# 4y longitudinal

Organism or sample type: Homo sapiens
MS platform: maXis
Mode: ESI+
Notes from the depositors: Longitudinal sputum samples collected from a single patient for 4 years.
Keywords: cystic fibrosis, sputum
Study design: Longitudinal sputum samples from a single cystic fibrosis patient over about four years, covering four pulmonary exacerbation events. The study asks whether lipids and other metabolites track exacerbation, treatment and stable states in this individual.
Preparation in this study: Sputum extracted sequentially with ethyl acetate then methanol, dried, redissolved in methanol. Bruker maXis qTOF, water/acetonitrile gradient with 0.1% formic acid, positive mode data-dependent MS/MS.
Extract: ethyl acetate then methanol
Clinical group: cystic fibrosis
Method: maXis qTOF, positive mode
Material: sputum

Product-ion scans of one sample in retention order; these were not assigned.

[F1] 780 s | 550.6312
122.1014/8731
134.0888/5775
136.0419/8306
137.1297/6197
185.1181/6056
189.1638/5350
221.1449/10000
229.1485/6197
265.0863/5634
284.3416/6056
292.2913/5490
299.0524/6337
313.1766/5916
314.1836/6197
327.1938/5350
342.1583/7044
351.1940/6900
355.0661/5634
377.1088/6056
444.3094/7325
482.3045/5069
488.5533/5634
489.3142/7743
497.3409/5069
508.2449/8306
510.4533/9575
547.3748/6478
547.4725/6619

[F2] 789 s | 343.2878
77.9344/4070
124.9997/3723
154.9677/3311
168.1404/3447
171.1505/4070
184.0693/9033
185.0805/5586
200.0024/1586
201.8914/3242
224.8578/3518
225.8639/2275
229.1458/3794
231.0858/2413
233.8818/2759
240.2284/10000
241.2295/3242
244.8946/4138
245.0347/3171
250.2458/3103
251.8814/2620
255.1146/2207
264.2658/7930
282.8348/2827
283.2598/3518
299.8789/2483
300.1062/2345
306.2880/3999
341.3646/4138

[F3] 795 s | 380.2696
122.1237/5728
184.0647/4187
198.9886/4871
213.0431/4187
213.0663/4785
219.8902/4102
220.7611/5215
223.9165/4529
240.7327/4272
269.1372/4785
279.1079/4358
289.9539/4871
292.0336/6240
293.3369/4187
313.1979/8633
319.1927/4956
327.0832/4358
330.3719/4614
331.2116/8120
343.1904/10000
347.2292/4358
354.8309/6924
356.1968/5728
361.2004/4443
371.0932/4700
371.2479/6069
371.7563/5640
372.8001/4529

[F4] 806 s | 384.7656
98.9900/6636
104.1060/4336
104.9926/4602
115.0361/4070
132.0014/4160
146.1275/4690
152.1408/4514
163.0119/6372
174.0376/3982
181.0199/4868
185.8062/5576
194.0343/3982
238.0582/5576
246.8593/4868
249.0171/6196
268.2630/4514
295.1958/3982
313.2013/4514
331.2114/10000
331.2577/7168
332.2322/4690
337.0274/6016
338.2883/4956
343.1270/4778
343.3996/5132
354.3435/4778
360.2379/4514
361.2356/5220

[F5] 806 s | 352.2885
60.9974/1533
95.9176/1373
107.0856/1885
110.0706/1406
123.1168/1565
135.9655/1821
184.0706/10000
185.0704/2939
193.9979/1310
206.9300/2108
210.0978/2141
215.8212/1661
232.0603/2141
239.0012/1406
243.0492/1725
250.1010/1342
256.2690/1598
264.2661/7861
264.9312/1661
266.9161/1501
268.9117/1565
275.0882/1406
282.9016/1693
295.1958/1406
313.7258/1630
321.1638/1757
323.8569/2108
335.8965/1821

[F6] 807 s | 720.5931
91.9454/3396
97.9854/3523
183.1481/4653
184.0699/10000
186.0747/3523
188.1478/3081
210.8104/2766
226.1120/3208
235.1395/3020
243.1391/3081
245.1684/2893
280.0885/3145
283.1190/2830
321.8341/3962
361.2655/3333
362.2682/4150
409.8519/3396
415.2368/2830
425.1561/2705
446.8624/3459
485.2621/2830
504.0079/3523
530.2247/3271
542.4955/3333
558.0831/3523
603.3972/3145
618.7415/3145
682.4816/3396

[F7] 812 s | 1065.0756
49.9662/1381
88.9721/1243
115.0339/1077
144.0623/10000
146.1250/497
158.9592/1160
199.0976/1768
549.5176/580
585.7829/1271
594.5719/884
642.2475/1796
717.7006/912
748.1373/1354
757.0911/801
760.0491/1188
802.1744/746
813.1002/1022
841.6810/939
890.6995/1077
893.3072/1381
895.9663/829
930.6036/1630
930.6582/1520
943.9933/856
966.1511/1381
972.5229/884
976.7078/635
1003.9648/497

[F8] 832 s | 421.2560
73.9095/3403
99.9738/5249
129.0995/3049
189.0517/3049
194.0311/2979
200.0107/3403
221.9176/3474
227.0729/4043
231.0130/4609
234.0002/5532
240.9143/3901
267.8493/1986
295.1820/2908
299.1213/1348
310.1180/2837
310.9627/2979
313.1996/10000
314.8362/3262
321.1992/2908
330.8485/1418
331.2068/3262
333.1607/4326
337.1817/2269
339.1556/2908
339.1918/3333
354.1935/2340
357.1898/2340
377.0226/1631
